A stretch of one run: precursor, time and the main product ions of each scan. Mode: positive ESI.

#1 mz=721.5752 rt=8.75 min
721.5728 9999, 719.7387 263, 545.0215 320, 526.3607 397, 398.3882 212,
398.2787 1179, 397.2749 7719, 347.2916 254, 183.1481 345, 183.1221 424,
151.9900 271, 148.0173 182, 95.1104 199, 59.0591 459

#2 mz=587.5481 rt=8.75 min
587.5411 9999, 562.4036 463, 554.4491 425, 511.5947 551, 497.1474 424,
494.7891 445, 454.6510 522, 391.9973 429, 348.3396 426, 324.3556 427,
250.0048 539, 218.1304 539, 208.1259 857, 111.1049 971

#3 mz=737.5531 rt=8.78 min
737.5544 9999, 658.4667 2147, 652.6925 942, 650.7920 1066, 606.6115 2241,
543.1678 1067, 447.8687 1288, 428.5101 1014, 330.1019 950, 288.9230 1869,
203.7597 1654, 197.0730 1516, 116.8985 959, 87.0471 1717

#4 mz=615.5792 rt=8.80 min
615.5801 9999, 578.1773 1142, 567.4612 1590, 500.7662 928, 478.7876 924,
415.0851 881, 408.3933 1499, 369.2035 909, 217.0457 990, 216.9144 2315,
123.1107 2934, 82.9963 940, 61.9103 864, 45.0401 1673

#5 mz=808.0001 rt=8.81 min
808.0047 9999, 799.9527 793, 772.6787 2397, 742.3616 770, 713.7064 912,
563.6327 875, 553.0620 1236, 492.8778 2888, 439.9059 679, 408.7780 1008,
341.3441 1731, 329.6949 724, 298.8992 679, 80.9731 770

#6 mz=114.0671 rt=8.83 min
106.8820 8725, 96.9749 9999, 87.9349 9525

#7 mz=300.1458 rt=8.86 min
293.9833 612, 284.6916 614, 282.9690 856, 265.8525 677, 216.1837 612,
185.2333 626, 106.0629 9999, 105.0284 611, 67.9068 672, 57.8970 823,
45.0318 2220

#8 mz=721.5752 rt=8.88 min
721.5749 9999, 564.9689 509, 496.2910 558, 399.2383 318, 398.9851 558,
398.2727 444, 397.4532 235, 397.2789 5893, 393.6850 682, 178.0103 484,
118.0061 228, 60.0829 416, 59.0575 1088, 45.0478 518

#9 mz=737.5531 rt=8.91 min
737.5575 9999, 710.4095 609, 702.9755 1334, 698.3358 622, 621.9042 846,
510.5159 613, 431.0948 661, 419.4247 613, 413.2269 1374, 367.0794 607,
349.3698 715, 296.8667 608, 249.1770 838, 45.0313 3051

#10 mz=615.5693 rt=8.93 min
615.5739 9999, 573.4133 771, 509.8429 567, 417.2660 497, 375.8551 1570,
229.1317 610, 229.0986 1697, 217.9209 1034, 210.0934 473, 192.1124 470,
155.1017 1733, 89.0581 1064, 61.9513 535, 47.0642 551

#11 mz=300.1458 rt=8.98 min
282.1217 5375, 273.9774 1903, 270.1057 1818, 230.0478 1739, 210.8888 7042,
203.1380 4306, 146.0594 1903, 106.0627 9999, 102.8587 1729, 94.9482 1894

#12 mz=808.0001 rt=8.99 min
807.9941 9999, 709.9799 728, 683.7358 771, 669.7153 816, 624.5793 3330,
612.4847 1312, 585.8567 1183, 492.0217 880, 452.0657 1129, 329.9975 738,
233.1679 728, 194.1180 1509, 122.1618 921, 79.9738 804

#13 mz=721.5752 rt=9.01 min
721.5795 9999, 633.0699 255, 556.5752 224, 453.7409 243, 437.4989 219,
418.3129 225, 397.4070 374, 397.2742 5615, 347.2791 803, 257.9692 235,
111.1432 293, 111.1113 1063, 59.0845 297, 59.0624 977

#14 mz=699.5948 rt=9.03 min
447.3090 1185, 381.2551 909, 357.2779 1338, 348.3604 1182, 133.9701 848,
111.1188 970, 105.0725 844, 105.0000 9999, 98.1023 1594, 97.0983 956,
85.1017 1421, 73.0249 3340, 71.0839 925, 57.0756 2081

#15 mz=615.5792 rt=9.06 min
615.5787 9999, 609.9712 485, 609.0921 565, 531.6610 884, 388.1855 785,
363.3780 516, 307.2687 588, 298.1641 781, 286.1956 547, 250.7774 547,
239.2689 1102, 106.1112 627, 102.0716 831, 89.0541 4243

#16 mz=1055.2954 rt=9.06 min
504.1094 3164, 429.1098 1227, 429.0744 2549, 369.1223 1832, 355.0664 9999,
282.0357 1448, 281.0525 3574, 223.0826 2339, 222.0826 1849, 221.0885 2778,
207.0220 1892, 172.0157 1858, 92.9084 1302, 73.0419 4802

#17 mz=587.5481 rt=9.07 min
587.5471 9999, 545.8536 500, 527.2286 768, 415.1729 602, 350.6766 491,
341.2684 603, 314.3474 450, 309.2563 1621, 290.8007 450, 256.8079 542,
168.0751 450, 159.8015 541, 96.8659 467, 89.0581 1534

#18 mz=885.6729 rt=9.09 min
885.6703 9999, 879.4257 312, 878.5357 371, 792.2690 396, 756.6245 538,
491.7965 287, 464.1577 286, 426.0880 291, 365.8161 737, 345.1631 285,
249.1848 380, 234.8666 278, 93.1035 358, 93.0644 945

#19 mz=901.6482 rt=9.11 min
901.6402 9999, 877.2798 1020, 847.4911 942, 780.7662 1268, 666.9693 1094,
577.2394 1020, 571.6769 956, 533.4302 1249, 375.9360 1717, 294.2483 981,
284.9823 1020, 256.9002 945, 195.1429 953, 104.9609 937

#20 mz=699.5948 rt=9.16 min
682.5115 1673, 429.2736 4982, 253.2813 4426, 164.9322 1826, 125.1354 3056,
123.0121 4836, 117.0913 4755, 111.1202 2328, 107.0143 1704, 104.9997 9999,
97.1057 7748, 71.0813 2012, 69.0662 2025, 57.0666 6825

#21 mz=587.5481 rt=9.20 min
587.5479 9999, 550.3811 538, 549.1197 543, 543.3737 588, 494.4873 593,
443.2245 497, 399.4364 498, 341.6608 688, 246.9534 632, 201.7964 788,
199.1676 502, 139.1320 542, 133.0884 728, 73.9727 498

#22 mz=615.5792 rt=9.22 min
615.5880 9999, 597.4014 1158, 442.9824 1191, 407.2577 1899, 397.1319 1537,
333.1995 3178, 325.9088 1376, 314.3576 1274, 314.2770 2207, 287.1490 1221,
287.1173 3288, 133.0827 2106, 127.0991 1091, 123.1603 1178

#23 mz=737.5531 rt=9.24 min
737.5498 9481, 694.4391 1520, 664.1245 1073, 574.8270 1162, 572.6944 1078,
556.6426 1074, 543.1717 1280, 461.9571 996, 413.2275 1017, 364.1401 4565,
297.8368 1522, 162.0616 1277, 95.1195 1282, 95.0889 9999

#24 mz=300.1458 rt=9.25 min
300.1479 9999, 288.8013 2167, 282.1401 5039, 273.1495 3022, 270.1261 2297,
236.0866 2464, 235.9043 2118, 226.0818 2983, 206.1176 2326, 187.9376 2135,
161.0590 2204, 153.0485 2109, 131.0605 2091

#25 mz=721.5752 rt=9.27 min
721.5730 9999, 580.5319 369, 398.3038 494, 398.2668 1044, 397.4645 491,
397.4223 381, 397.2769 7050, 385.2255 514, 347.2912 1388, 340.3565 518,
256.9599 997, 239.7854 367, 131.8312 388, 59.0584 853

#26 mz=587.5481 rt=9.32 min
587.5485 9999, 563.9988 599, 559.1800 716, 534.5588 611, 503.3015 716,
369.6920 663, 364.3657 662, 358.2404 658, 328.7050 970, 315.8974 1083,
252.1070 613, 232.1172 601, 215.7784 597, 123.9869 1241

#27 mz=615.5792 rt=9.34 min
615.5731 9999, 598.5074 723, 598.4480 796, 566.6744 574, 555.7942 950,
528.8492 501, 496.4438 527, 371.9879 650, 308.3206 772, 297.9457 884,
297.1827 528, 226.9477 616, 83.0913 1919, 71.0476 604

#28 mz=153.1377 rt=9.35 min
136.0056 973, 116.9798 1229, 109.0766 2322, 96.0684 5175, 95.1091 1172,
95.0609 9608, 70.0696 7065, 69.0636 1161, 69.0411 7323, 56.0782 1073,
56.0521 9999

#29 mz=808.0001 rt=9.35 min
807.9904 9999, 804.2609 370, 750.5043 401, 710.2521 694, 672.5881 475,
503.4718 519, 475.7749 373, 421.1158 438, 417.6515 534, 412.9924 402,
270.0078 370, 261.2918 535, 174.9507 407, 87.0764 504

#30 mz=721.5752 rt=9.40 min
721.5736 9999, 663.4573 302, 515.3447 343, 471.2643 393, 398.2765 666,
397.4375 370, 397.2774 3933, 396.2803 720, 371.7631 306, 347.3332 405,
347.2771 1014, 319.3473 300, 216.1201 395, 137.8674 320

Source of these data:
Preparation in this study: Urine frozen at -80 C; analysed by Q-TOF LC-MS/MS in positive mode; pooled group samples injected at two volumes.
Sample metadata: run type: pooled QC; method: Q-TOF LC-MS/MS positive mode
Project: Metabolomics Workbench ST000329 - GNPS - Minimal change disease and focal segmental sclerosis in urine
Tags: Metabolomics Workbench, ST000329, Metabolomics
